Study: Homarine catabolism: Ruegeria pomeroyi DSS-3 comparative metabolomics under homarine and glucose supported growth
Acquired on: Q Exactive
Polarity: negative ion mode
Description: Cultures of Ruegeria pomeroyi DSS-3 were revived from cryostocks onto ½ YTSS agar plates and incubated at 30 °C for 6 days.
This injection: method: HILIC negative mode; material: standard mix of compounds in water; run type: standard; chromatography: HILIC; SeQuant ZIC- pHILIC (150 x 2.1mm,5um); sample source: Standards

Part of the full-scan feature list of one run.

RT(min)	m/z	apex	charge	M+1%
22.57	218.104	4.8e4	-	-
22.57	338.895	4.0e4	-	-
22.58	139.014	6.3e4	-	-
22.58	96.019	4.9e4	-	-
22.58	194.057	3.9e4	-	-
22.58	139.070	3.8e4	-	-
22.58	176.065	3.8e4	-	-
22.60	85.003	4.4e4	-	-
22.60	119.048	3.7e4	-	-
22.61	103.039	4.5e4	-	-
22.63	258.944	4.0e4	-	-
22.64	142.061	3.7e4	-	-
22.66	94.992	2.0e5	-	-
22.66	241.084	4.8e4	-	-
22.66	157.086	4.5e4	-	-
22.67	155.035	5.7e4	-	-
22.69	196.062	5.9e4	-	-
22.69	185.046	4.5e4	-	-
22.69	132.038	4.3e4	-	-
22.69	211.073	4.2e4	-	-
22.69	215.093	3.7e4	-	-
22.72	148.062	4.3e4	-	-
22.72	189.041	4.3e4	-	-
22.74	61.026	4.8e4	-	-
22.75	272.924	7.6e4	-	-
22.75	237.124	5.6e4	-	-
22.75	322.918	4.7e4	-	-
22.75	207.953	4.3e4	-	-
22.75	265.910	3.9e4	-	-
22.75	222.930	3.7e4	-	-
22.77	230.068	6.4e4	-	-
22.77	143.035	6.4e4	-	-
22.77	131.043	3.9e4	-	-
22.77	124.039	3.8e4	-	-
22.80	99.008	5.6e4	-	-
22.80	226.073	5.6e4	-	-
22.80	149.082	5.0e4	-	-
22.80	109.003	4.9e4	-	-
22.80	61.010	3.8e4	-	-
22.81	213.074	1.2e5	-	-
22.83	61.005	4.2e4	-	-
22.83	196.072	3.8e4	-	-
22.88	125.071	5.0e4	-	-
22.89	61.002	1.3e5	-	-
22.89	122.071	5.2e4	-	-
22.89	121.059	4.0e4	-	-
22.92	172.070	4.1e4	-	-
22.92	199.073	4.0e4	-	-
22.94	172.970	3.9e4	-	-
22.97	74.024	2.3e5	-	-
22.97	240.089	5.9e4	-	-
22.98	84.044	5.1e4	-	-
22.98	96.044	4.6e4	-	-
23.00	123.030	9.7e4	-	-
23.00	243.100	5.4e4	-	-
23.00	218.104	4.2e4	-	-
23.01	61.036	1.2e5	-	-
23.03	192.972	9.5e4	-	-
23.03	229.084	8.4e4	-	-
23.03	164.939	4.3e4	-	-
23.04	214.080	1.2e5	-	-
23.04	226.791	5.7e4	-	-
23.04	61.014	5.3e4	-	-
23.04	83.993	4.5e4	-	-
23.06	135.019	1.4e5	-	-
23.06	119.035	6.5e4	-	-
23.06	164.057	4.9e4	-	-
23.06	208.949	4.6e4	-	-
23.08	204.052	5.1e4	-	-
23.08	215.068	4.6e4	-	-
23.08	147.019	4.5e4	-	-
23.09	61.016	8.7e4	-	-
23.09	213.088	7.0e4	-	-
23.09	259.095	4.5e4	-	-
23.09	134.054	4.4e4	-	-
23.09	195.052	3.9e4	-	-
23.09	157.086	3.8e4	-	-
23.11	78.958	4.1e4	-	-
23.11	188.046	3.8e4	-	-
23.15	255.100	6.0e4	-	-
23.15	61.008	5.5e4	-	-
23.17	190.974	2.3e5	-	-
23.17	115.039	1.5e5	-	-
23.17	173.977	6.4e4	-	-
23.17	188.954	6.1e4	-	-
23.17	96.044	5.6e4	-	-
23.20	207.953	5.0e4	-	-
23.20	121.059	4.6e4	-	-
23.22	174.041	5.8e4	-	-
23.23	132.019	1.2e5	-	-
23.23	154.946	3.8e4	-	-
23.25	116.019	5.2e4	-	-
23.26	99.008	5.1e4	-	-
23.26	122.054	4.5e4	-	-
23.28	96.008	3.3e5	-	-
23.28	116.927	1.3e5	-	-
23.28	121.028	1.2e5	-	-
23.28	191.975	8.3e4	-	-
23.28	190.081	6.0e4	-	-
23.28	151.070	5.9e4	-	-
23.28	103.002	5.1e4	-	-
23.28	128.009	5.0e4	-	-
23.29	115.014	1.4e5	-	-
23.29	95.060	7.5e4	-	-
23.29	84.989	6.9e4	-	-
23.29	155.035	5.3e4	-	-
23.29	237.124	4.5e4	-	-
23.29	160.978	4.4e4	-	-
23.29	208.083	4.4e4	-	-
23.29	123.960	4.3e4	-	-
23.31	117.020	8.4e4	-	-
23.31	174.030	6.0e4	-	-
23.31	167.065	4.4e4	-	-
23.31	123.914	4.3e4	-	-
23.31	80.011	3.9e4	-	-
23.32	139.061	7.7e4	-	-
23.32	169.025	5.0e4	-	-
23.32	159.040	4.0e4	-	-
23.34	61.017	8.7e4	-	-
23.36	214.081	1.1e5	-	-
23.37	222.930	5.5e4	-	-
23.37	61.004	5.0e4	-	-
23.37	218.104	4.4e4	-	-
23.37	99.044	4.4e4	-	-
23.39	132.029	5.0e4	-	-
23.39	196.036	4.6e4	-	-
23.40	214.933	4.9e4	-	-
23.42	120.971	7.6e4	-	-
23.45	84.989	5.8e4	-	-
23.45	151.014	5.1e4	-	-
23.46	255.100	8.4e4	-	-
23.46	136.039	6.1e4	-	-
23.46	199.073	6.0e4	-	-
23.46	207.953	4.8e4	-	-
23.46	160.909	4.7e4	-	-
23.46	163.070	4.7e4	-	-
23.48	76.990	3.4e5	-	-
23.48	61.001	3.3e5	-	-
23.48	97.003	2.3e5	-	-
23.48	201.041	5.7e4	-	-
23.48	181.061	5.3e4	-	-
23.48	216.052	4.8e4	-	-
23.49	75.993	3.1e5	-	-
23.49	205.159	8.3e4	-	-
23.49	115.003	7.8e4	-	-
23.49	236.079	6.6e4	-	-
23.49	278.090	5.0e4	-	-
23.51	203.093	1.2e5	-	-
23.51	169.051	1.1e5	-	-
23.51	106.016	7.9e4	-	-
23.51	258.100	7.7e4	-	-
23.51	172.970	7.4e4	-	-
23.51	243.100	6.0e4	-	-
23.51	123.960	5.6e4	-	-
23.53	147.067	3.5e5	-	-
23.53	172.062	2.2e5	-	-
23.53	146.071	2.1e5	-	-
23.53	61.017	1.9e5	-	-
23.53	117.020	1.9e5	-	-
23.53	173.082	1.7e5	-	-
23.53	228.089	1.5e5	-	-
23.53	142.040	1.3e5	-	-
23.53	198.078	1.2e5	-	-
23.53	230.104	1.1e5	-	-
23.53	61.026	8.1e4	-	-
23.53	215.093	7.1e4	-	-
23.53	125.054	6.5e4	-	-
23.53	179.065	5.7e4	-	-
23.54	112.003	2.1e5	-	-
23.54	196.062	7.7e4	-	-
23.54	152.082	7.0e4	-	-
23.54	190.081	5.3e4	-	-
23.56	204.077	5.8e4	-	-
23.57	200.094	8.2e4	-	-
23.57	217.084	6.2e4	-	-
23.57	119.048	5.1e4	-	-
23.59	61.014	7.5e4	-	-
23.60	61.001	1.8e5	-	-
23.60	162.078	1.3e5	-	-
23.60	241.084	1.3e5	-	-
23.60	176.082	1.2e5	-	-
23.60	161.082	1.1e5	-	-
23.60	183.067	1.1e5	-	-
23.60	82.960	6.9e4	-	-
23.60	160.070	6.4e4	-	-
23.60	211.062	6.1e4	-	-
23.60	142.050	6.0e4	-	-
23.60	222.063	5.9e4	-	-
23.60	220.072	4.5e4	-	-
23.62	214.081	1.1e5	-	-
23.62	240.089	8.7e4	-	-
23.62	155.035	8.5e4	-	-
23.64	61.115	2.4e5	-	-
23.64	115.003	8.4e4	-	-
23.64	93.019	7.7e4	-	-
23.64	194.068	7.0e4	-	-
23.64	161.054	6.3e4	-	-
23.64	287.090	4.3e4	-	-
23.65	213.074	1.2e5	-	-
23.65	208.949	4.8e4	-	-
23.67	112.003	3.6e5	-	-
23.67	123.030	1.8e5	-	-
23.67	164.065	1.2e5	-	-
23.67	181.061	9.5e4	-	-
23.67	229.073	9.0e4	-	-
23.67	122.071	8.2e4	-	-
23.67	195.088	8.2e4	-	-
23.67	90.018	7.8e4	-	-
23.67	272.924	7.7e4	-	-
23.67	221.104	7.1e4	-	-
23.67	234.063	6.0e4	-	-
23.67	67.001	5.8e4	-	-
23.67	123.959	5.2e4	-	-
23.67	179.093	5.1e4	-	-
23.67	237.099	4.8e4	-	-
23.68	147.030	2.7e5	-	-
23.68	178.073	1.2e5	-	-
23.68	210.052	9.6e4	-	-
23.68	114.030	7.2e4	-	-
23.68	61.026	7.1e4	-	-
23.68	271.095	6.2e4	-	-
23.68	103.014	6.1e4	-	-
23.68	253.084	5.6e4	-	-
23.70	184.062	1.2e5	-	-
23.70	63.999	6.4e4	-	-
23.71	112.039	3.6e5	-	-
23.71	137.046	3.3e5	-	-
23.71	156.056	9.1e4	-	-
23.71	251.079	8.4e4	-	-
23.71	80.000	8.2e4	-	-
23.71	215.068	7.1e4	-	-
23.71	259.095	7.0e4	-	-
23.71	146.046	6.6e4	-	-
23.73	201.078	2.5e5	-	-
23.73	183.052	1.0e5	-	-
23.73	226.073	9.0e4	-	-
23.73	204.077	8.8e4	-	-
23.73	118.004	8.8e4	-	-
23.73	250.095	7.9e4	-	-
23.73	117.029	7.3e4	-	-
23.73	89.980	6.9e4	-	-
23.73	151.033	6.2e4	-	-
23.73	206.076	5.0e4	-	-
23.76	123.030	1.5e5	-	-
23.76	84.989	7.6e4	-	-
23.76	70.029	7.0e4	-	-
23.76	121.059	6.9e4	-	-
23.78	119.060	9.2e4	-	-
23.78	145.040	8.1e4	-	-
23.78	229.084	8.1e4	-	-
23.78	148.062	7.9e4	-	-
23.78	184.036	7.6e4	-	-
23.78	124.998	5.3e4	-	-
23.78	171.102	5.0e4	-	-
23.79	258.100	8.9e4	-	-
23.79	185.082	8.0e4	-	-
23.79	153.049	7.6e4	-	-
23.79	137.071	6.3e4	-	-
23.81	180.957	6.3e4	-	-
23.82	246.100	1.5e5	-	-
23.82	192.088	6.1e4	-	-
23.84	247.084	7.6e4	-	-
23.85	216.052	8.8e4	-	-
23.85	114.055	6.7e4	-	-
23.85	123.914	5.8e4	-	-
23.87	136.039	7.3e4	-	-
23.87	193.036	7.1e4	-	-
23.87	61.037	6.3e4	-	-
23.89	84.044	8.8e4	-	-
23.89	256.947	8.3e4	-	-
23.89	143.070	6.3e4	-	-
23.89	100.022	5.1e4	-	-
23.90	139.014	2.2e5	-	-
23.90	123.030	1.7e5	-	-
23.90	106.016	1.3e5	-	-
23.90	141.049	5.4e4	-	-
23.92	87.019	2.8e5	-	-
23.92	161.054	7.6e4	-	-
23.92	87.027	5.9e4	-	-
23.92	61.014	5.9e4	-	-
23.92	71.024	5.6e4	-	-
23.95	93.045	1.4e5	-	-
23.95	90.018	1.2e5	-	-
23.95	93.019	8.5e4	-	-
23.95	181.036	7.4e4	-	-
23.96	177.041	3.1e5	-	-
23.96	234.099	1.1e5	-	-
23.96	201.041	1.1e5	-	-
23.96	231.088	9.8e4	-	-
23.96	234.063	8.5e4	-	-
23.96	229.073	8.2e4	-	-
23.96	151.038	7.5e4	-	-
23.96	256.084	7.4e4	-	-
23.96	177.030	4.9e4	-	-
23.98	137.046	3.5e5	-	-
23.98	117.045	1.2e5	-	-
23.98	146.054	1.0e5	-	-
23.98	242.068	8.7e4	-	-
23.98	185.082	8.3e4	-	-
23.98	185.056	7.5e4	-	-
23.98	247.084	7.0e4	-	-
23.98	190.081	7.0e4	-	-
23.99	75.993	2.4e5	-	-
23.99	61.001	2.4e5	-	-
23.99	165.030	2.1e5	-	-
23.99	121.003	1.7e5	-	-
23.99	185.046	1.2e5	-	-
23.99	225.063	9.8e4	-	-
23.99	167.065	8.4e4	-	-
23.99	70.029	7.1e4	-	-
23.99	249.063	6.8e4	-	-
23.99	146.046	6.8e4	-	-
23.99	173.056	6.7e4	-	-
23.99	240.089	6.5e4	-	-
23.99	306.085	6.4e4	-	-
23.99	208.083	6.1e4	-	-
23.99	136.998	6.1e4	-	-
23.99	108.008	5.7e4	-	-
23.99	115.022	5.7e4	-	-
24.01	214.080	1.4e5	-	-
24.01	121.059	7.2e4	-	-
24.01	205.159	5.9e4	-	-
24.01	274.095	4.8e4	-	-
24.02	115.075	2.4e5	-	-
24.02	77.013	1.0e5	-	-
24.04	75.993	2.7e5	-	-
24.04	194.068	9.1e4	-	-
24.04	140.009	5.6e4	-	-
24.06	266.090	5.0e4	-	-
24.07	222.052	6.5e4	-	-
24.07	246.063	5.5e4	-	-
24.09	134.960	1.1e5	-	-
24.09	157.086	6.5e4	-	-
24.10	120.971	6.9e4	-	-
24.10	71.024	5.9e4	-	-
24.12	132.019	2.6e5	-	-
24.12	123.030	2.2e5	-	-
24.12	262.095	8.9e4	-	-
24.12	226.794	7.8e4	-	-
24.12	98.043	7.7e4	-	-
24.12	101.982	6.7e4	-	-
24.12	256.236	6.0e4	-	-
24.12	149.962	5.1e4	-	-
24.13	85.039	3.4e5	-	-
24.13	107.037	9.7e4	-	-
24.13	81.008	7.8e4	-	-
24.13	124.998	6.9e4	-	-
24.13	125.054	6.4e4	-	-
24.15	90.018	1.2e5	-	-
24.16	214.082	8.3e4	-	-
24.18	83.000	1.7e5	-	-
24.18	61.017	1.6e5	-	-
24.18	77.013	9.0e4	-	-
24.18	141.001	8.9e4	-	-
24.18	249.063	7.5e4	-	-
24.18	226.791	7.0e4	-	-
24.18	179.065	6.1e4	-	-
24.18	121.998	5.7e4	-	-
24.19	125.046	7.1e4	-	-
24.19	272.924	7.1e4	-	-
24.19	192.972	5.9e4	-	-
24.19	111.988	5.8e4	-	-
24.19	186.067	5.0e4	-	-
24.21	109.003	2.8e5	-	-
24.21	216.052	8.8e4	-	-
24.21	181.025	4.8e4	-	-
24.23	94.040	1.8e5	-	-
24.23	106.016	1.5e5	-	-
24.23	92.049	1.1e5	-	-
24.23	156.942	1.0e5	-	-
24.23	250.094	7.3e4	-	-
24.23	127.039	6.9e4	-	-
24.23	230.104	6.4e4	-	-
24.23	194.076	4.9e4	-	-
24.24	84.027	3.3e5	-	-
24.24	73.028	2.9e5	-	-
24.24	115.050	2.7e5	-	-
24.24	117.020	1.7e5	-	-
24.24	103.039	1.1e5	-	-
24.24	164.057	8.4e4	-	-
24.24	271.095	6.8e4	-	-
24.24	264.074	6.5e4	-	-
24.24	253.058	6.2e4	-	-
24.24	123.915	5.2e4	-	-
24.26	135.055	3.0e5	-	-
24.26	181.061	1.1e5	-	-
24.26	124.022	7.1e4	-	-
24.26	61.026	5.2e4	-	-
24.27	130.014	2.2e5	-	-
24.27	236.079	1.2e5	-	-
24.27	229.084	9.1e4	-	-
24.27	202.062	7.9e4	-	-
24.27	107.060	5.5e4	-	-
24.29	293.176	4.8e4	-	-
24.30	205.159	7.6e4	-	-
24.30	137.071	6.0e4	-	-
24.32	159.030	2.0e5	-	-
24.32	92.032	1.9e5	-	-
24.32	156.907	6.2e4	-	-
24.32	294.085	6.0e4	-	-
